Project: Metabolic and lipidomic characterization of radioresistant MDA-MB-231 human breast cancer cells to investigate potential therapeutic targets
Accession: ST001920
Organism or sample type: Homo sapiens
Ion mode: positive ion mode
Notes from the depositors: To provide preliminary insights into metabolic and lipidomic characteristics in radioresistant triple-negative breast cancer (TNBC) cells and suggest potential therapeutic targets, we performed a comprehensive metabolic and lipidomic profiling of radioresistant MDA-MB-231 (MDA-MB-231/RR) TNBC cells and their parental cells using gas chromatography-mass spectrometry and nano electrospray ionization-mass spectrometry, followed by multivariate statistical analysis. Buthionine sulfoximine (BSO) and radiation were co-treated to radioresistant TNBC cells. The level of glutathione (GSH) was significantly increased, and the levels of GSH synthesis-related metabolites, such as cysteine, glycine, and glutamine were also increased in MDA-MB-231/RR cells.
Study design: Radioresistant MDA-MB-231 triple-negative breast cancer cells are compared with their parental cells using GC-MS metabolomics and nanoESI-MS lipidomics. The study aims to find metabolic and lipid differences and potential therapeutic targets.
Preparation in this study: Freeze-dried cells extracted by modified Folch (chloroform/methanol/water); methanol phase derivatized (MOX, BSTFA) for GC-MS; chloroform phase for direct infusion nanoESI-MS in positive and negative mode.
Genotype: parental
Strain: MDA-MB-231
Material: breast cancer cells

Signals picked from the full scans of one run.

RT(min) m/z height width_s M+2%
0.33 537.2 2.2e4 8 -
0.33 1169.4 2.3e4 3 -
0.33 1036.0 2.3e4 8 -
0.33 480.6 1.6e4 3 -
0.33 733.2 1.9e4 1 -
0.33 945.0 1.7e4 3 -
0.33 821.9 1.9e4 10 -
0.33 780.6 1.8e4 8 -
0.33 763.5 1.7e4 6 -
0.33 641.0 1.6e4 7 -
0.33 749.5 1.6e4 5 -
0.34 759.7 3.2e4 5 -
0.34 773.4 2.3e4 2 -
0.34 798.6 2.3e4 9 -
0.34 721.5 2.0e4 2 -
0.34 1038.6 1.8e4 6 -
0.34 797.8 1.7e4 4 -
0.34 628.1 1.7e4 6 -
0.34 816.7 2.5e4 7 -
0.34 703.5 2.5e4 7 -
0.34 591.0 1.7e4 5 -
0.34 813.5 1.7e4 3 -
0.34 944.6 1.6e4 4 -
0.34 707.4 1.7e4 3 -
0.34 1044.1 1.7e4 5 -
0.34 624.7 1.6e4 1 -
0.34 532.4 3.0e4 2 -
0.34 818.0 2.7e4 2 -
0.34 611.9 2.3e4 8 -
0.34 1042.1 1.9e4 5 -
0.34 814.7 1.9e4 2 -
0.34 608.8 2.7e4 2 -
0.34 1169.6 2.1e4 1 -
0.34 747.2 1.7e4 7 -
0.35 985.4 2.8e4 8 -
0.35 783.6 2.6e4 5 -
0.35 824.5 2.2e4 18 -
0.35 757.7 1.9e4 5 -
0.35 1031.8 1.8e4 1 -
0.35 816.5 2.9e4 8 -
0.35 748.6 2.4e4 8 -
0.35 799.6 2.4e4 7 -
0.35 792.5 2.1e4 6 -
0.35 834.3 2.3e4 8 -
0.35 824.3 1.8e4 12 -
0.35 718.5 2.6e4 3 -
0.35 808.6 2.4e4 9 -
0.35 748.7 2.2e4 2 -
0.35 769.5 1.8e4 8 -
0.35 680.0 1.6e4 11 -
0.35 960.0 1.7e4 5 -
0.36 750.4 1.8e4 2 -
0.36 823.0 1.8e4 6 -
0.36 832.9 2.3e4 11 -
0.36 1033.8 1.9e4 4 -
0.36 720.9 2.1e4 2 -
0.36 811.4 2.1e4 6 -
0.36 792.7 1.9e4 1 -
0.36 668.1 1.8e4 3 -
0.36 593.5 1.7e4 6 -
0.36 677.2 1.7e4 3 -
0.36 595.5 2.7e4 5 -
0.36 770.5 1.7e4 8 -
0.36 835.1 1.7e4 8 -
0.36 746.7 3.2e4 2 -
0.36 562.7 2.7e4 1 -
0.36 613.0 1.8e4 5 -
0.36 824.9 1.7e4 9 -
0.37 895.7 3.1e4 3 -
0.37 532.0 2.7e4 4 -
0.37 578.0 2.3e4 2 -
0.37 608.5 2.3e4 9 -
0.37 1068.9 2.1e4 1 -
0.37 686.3 1.8e4 4 -
0.37 776.4 1.7e4 5 -
0.37 584.6 1.7e4 5 -
0.37 578.9 3.1e4 3 -
0.37 1036.1 2.4e4 9 -
0.37 624.9 2.2e4 16 -
0.37 1034.2 2.0e4 4 -
0.37 719.5 1.9e4 8 -
0.37 744.5 1.7e4 3 -
0.37 986.5 2.3e4 5 -
0.37 1169.2 2.2e4 5 -
0.37 808.4 2.2e4 1 -
0.37 820.0 3.3e4 6 -
0.37 746.3 2.3e4 3 -
0.37 776.0 1.9e4 6 -
0.37 831.3 1.9e4 3 -
0.37 795.7 1.8e4 11 -
0.37 671.4 1.8e4 4 -
0.37 1041.7 1.8e4 3 -
0.37 624.8 1.7e4 11 -
0.37 585.1 2.6e4 6 -
0.37 832.5 2.5e4 13 -
0.37 1035.6 2.2e4 1 -
0.37 721.1 1.9e4 4 -
0.37 627.0 1.9e4 6 -
0.38 608.9 2.7e4 14 -
0.38 833.2 2.2e4 1 -
